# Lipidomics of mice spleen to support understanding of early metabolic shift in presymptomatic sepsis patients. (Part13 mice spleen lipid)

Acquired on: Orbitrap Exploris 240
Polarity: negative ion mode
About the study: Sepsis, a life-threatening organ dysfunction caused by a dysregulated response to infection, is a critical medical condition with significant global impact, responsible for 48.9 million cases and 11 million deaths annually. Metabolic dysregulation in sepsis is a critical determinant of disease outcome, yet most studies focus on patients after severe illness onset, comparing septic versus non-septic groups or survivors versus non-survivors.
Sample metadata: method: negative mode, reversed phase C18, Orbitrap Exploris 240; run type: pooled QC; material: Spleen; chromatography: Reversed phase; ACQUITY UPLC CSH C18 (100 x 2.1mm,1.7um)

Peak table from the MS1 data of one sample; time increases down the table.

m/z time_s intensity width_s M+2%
1051.170 127 3.7e5 3 49
598.008 127 3.6e5 3 -
585.981 127 3.1e5 3 88
1050.169 127 2.9e5 3 -
596.010 127 5.9e5 3 -
711.073 127 3.3e5 4 -
492.108 128 1.7e6 2 -
490.111 128 1.7e6 2 -
494.105 128 6.1e5 2 -
497.093 128 5.7e5 5 56
785.093 128 4.0e5 2 -
606.038 128 3.9e5 5 -
786.093 128 3.3e5 2 -
206.973 128 3.1e6 10 -
458.127 128 3.8e5 3 -
221.025 128 3.1e5 8 -
507.030 128 2.9e5 5 26
417.244 129 7.5e5 5 13
464.163 129 6.9e5 6 -
505.051 129 6.0e5 5 24
873.397 129 3.8e5 6 59
495.221 129 3.7e5 6 -
643.084 129 3.0e5 3 35
325.184 130 1.2e6 5 5
357.013 130 7.2e5 7 -
339.200 130 7.1e5 5 -
474.192 130 5.5e5 5 -
731.065 130 5.4e5 5 59
672.137 130 3.5e5 5 -
604.150 130 3.4e5 5 -
583.117 130 3.3e5 6 -
304.914 130 1.4e6 157 -
311.169 130 1.3e6 4 -
421.226 130 7.6e5 5 -
297.153 130 5.2e5 5 -
752.510 130 4.8e5 4 -
265.148 130 4.3e5 5 -
735.520 130 3.6e5 4 -
429.195 130 3.5e5 5 -
277.184 130 3.4e5 4 -
365.246 130 3.2e5 3 -
291.200 130 2.8e5 4 -
373.045 131 2.0e6 6 21
445.084 131 5.2e5 5 -
225.008 131 4.4e5 5 -
242.943 131 4.0e5 71 -
440.889 131 3.6e5 22 -
429.266 131 2.9e5 5 -
431.032 132 1.0e6 9 21
288.936 132 4.3e5 9 -
801.400 132 4.1e5 3 -
803.397 132 3.8e5 5 90
859.345 133 7.2e5 3 -
449.043 133 7.1e5 5 25
860.346 133 6.7e5 2 -
203.074 133 4.9e5 3 -
303.233 133 4.8e5 5 -
203.082 133 3.8e5 4 -
458.129 133 3.6e5 3 -
1043.172 134 3.1e6 3 94
584.078 134 2.2e6 3 30
490.111 134 1.8e6 3 98
954.122 134 1.7e6 3 47
953.122 134 1.5e6 3 -
300.026 134 9.4e5 9 -
494.105 134 6.2e5 3 -
1025.160 134 5.4e5 3 73
655.976 134 3.2e6 3 57
717.104 134 1.8e6 5 50
666.005 134 1.4e6 3 36
655.064 134 9.2e5 5 -
680.057 134 9.2e5 4 25
1194.189 134 8.3e5 2 56
301.023 134 7.5e5 9 -
656.065 134 6.8e5 5 -
1193.189 134 5.8e5 3 -
1097.085 134 3.9e5 3 -
581.049 134 2.9e5 10 -
645.948 135 1.4e6 3 89
670.029 135 1.1e6 5 -
591.119 135 1.0e6 4 -
623.090 135 8.8e5 3 -
649.942 135 5.5e5 3 -
256.955 135 4.4e5 6 -
599.058 135 3.2e5 5 -
785.092 136 2.7e6 5 -
707.076 136 2.6e6 5 69
734.095 136 1.7e6 4 51
816.022 136 8.1e5 4 42
711.074 136 6.6e5 5 -
755.114 136 3.2e5 3 52
597.079 136 2.9e5 4 -
805.993 136 2.0e6 5 85
683.061 137 1.4e6 4 40
795.964 137 1.2e6 4 107
682.034 137 1.1e6 3 -
573.090 137 1.0e6 4 58
660.002 137 9.1e5 5 -
681.096 137 5.3e5 4 30
691.953 137 4.8e5 3 109
701.982 137 4.4e5 3 58
700.021 137 4.3e5 3 74
493.069 137 3.8e5 5 -
657.045 137 3.0e5 3 -
759.073 137 3.0e5 3 70
672.005 138 2.6e6 3 69
663.975 138 2.0e6 4 37
661.977 138 1.8e6 4 -
537.114 138 1.2e6 5 29
600.109 138 5.9e5 3 -
1130.149 138 4.7e5 3 -
210.950 138 4.5e5 6 -
683.922 138 3.4e5 3 -
606.038 139 1.9e6 8 -
1052.149 139 8.7e5 2 -
549.089 140 1.4e6 7 -
505.143 140 6.0e5 3 -
533.118 140 1.2e6 7 -
203.074 141 1.8e6 6 -
608.987 141 1.5e6 5 -
948.197 141 1.5e6 3 -
947.197 141 1.4e6 4 -
201.071 141 1.4e6 5 -
1012.127 141 1.1e6 7 96
583.986 141 7.9e5 7 -
501.087 142 3.1e6 6 -
462.073 142 2.7e6 3 -
372.066 142 1.7e6 3 -
600.004 142 1.6e6 5 -
373.063 142 1.3e6 4 -
227.493 142 1.2e6 3 -
551.148 142 1.4e6 6 -
544.039 142 1.1e6 5 -
607.038 142 1.1e6 7 -
524.111 143 1.8e6 8 -
965.195 144 8.4e5 3 -
522.084 144 7.8e5 3 -
569.085 144 1.2e6 3 -
523.081 144 6.1e5 2 -
497.069 144 5.0e5 3 -
1187.133 144 4.8e5 4 -
785.092 145 2.2e6 4 -
1022.155 145 1.3e6 3 72
805.993 145 1.2e6 5 83
731.067 145 8.8e5 3 -
735.097 145 7.7e5 3 -
1133.222 145 6.3e5 3 -
600.059 145 3.7e5 3 -
581.051 145 3.6e5 3 -
787.064 145 3.1e6 4 59
707.076 145 2.5e6 4 85
797.962 145 2.4e6 5 40
445.085 145 2.2e6 7 30
795.964 145 2.1e6 3 -
373.045 145 1.9e6 5 23
621.957 145 1.1e6 5 109
734.096 145 1.0e6 4 -
711.071 145 8.6e5 4 -
313.078 145 7.7e5 11 -
571.112 145 6.0e5 3 -
1059.133 145 3.7e5 3 -
599.059 145 3.2e5 3 -
631.986 146 2.6e6 5 77
595.095 146 1.6e6 5 23
635.980 146 8.6e5 5 -
653.047 146 4.2e5 4 -
573.110 146 4.1e5 3 -
1051.170 146 2.8e5 3 -
670.028 147 2.8e6 5 59
642.015 147 1.8e6 5 66
680.057 147 1.2e6 5 31
625.952 147 4.6e5 5 -
415.092 147 3.7e5 4 -
1086.145 147 3.3e5 3 101
691.997 147 3.2e5 3 -
1096.177 147 2.8e5 5 -
660.000 147 1.8e6 5 100
663.995 148 6.0e5 6 25
555.988 150 4.0e5 5 86
547.092 151 1.5e6 5 -
566.017 151 4.8e5 5 60
700.021 153 5.7e5 5 88
681.096 153 5.6e5 5 46
719.967 153 3.8e5 7 102
710.049 153 3.6e5 5 -
711.072 153 8.2e5 12 43
729.995 153 5.9e5 8 86
625.984 156 1.4e6 4 59
615.955 156 1.3e6 4 94
256.955 156 6.2e5 25 -
636.013 156 5.0e5 4 32
579.061 156 4.4e5 4 38
619.950 156 4.1e5 4 -
221.842 157 3.9e5 24 -
210.950 157 6.8e5 25 -
547.092 158 1.0e6 7 26
566.017 158 3.4e5 7 58
555.988 158 2.8e5 7 82
681.058 159 3.4e5 5 -
671.099 161 3.0e6 4 47
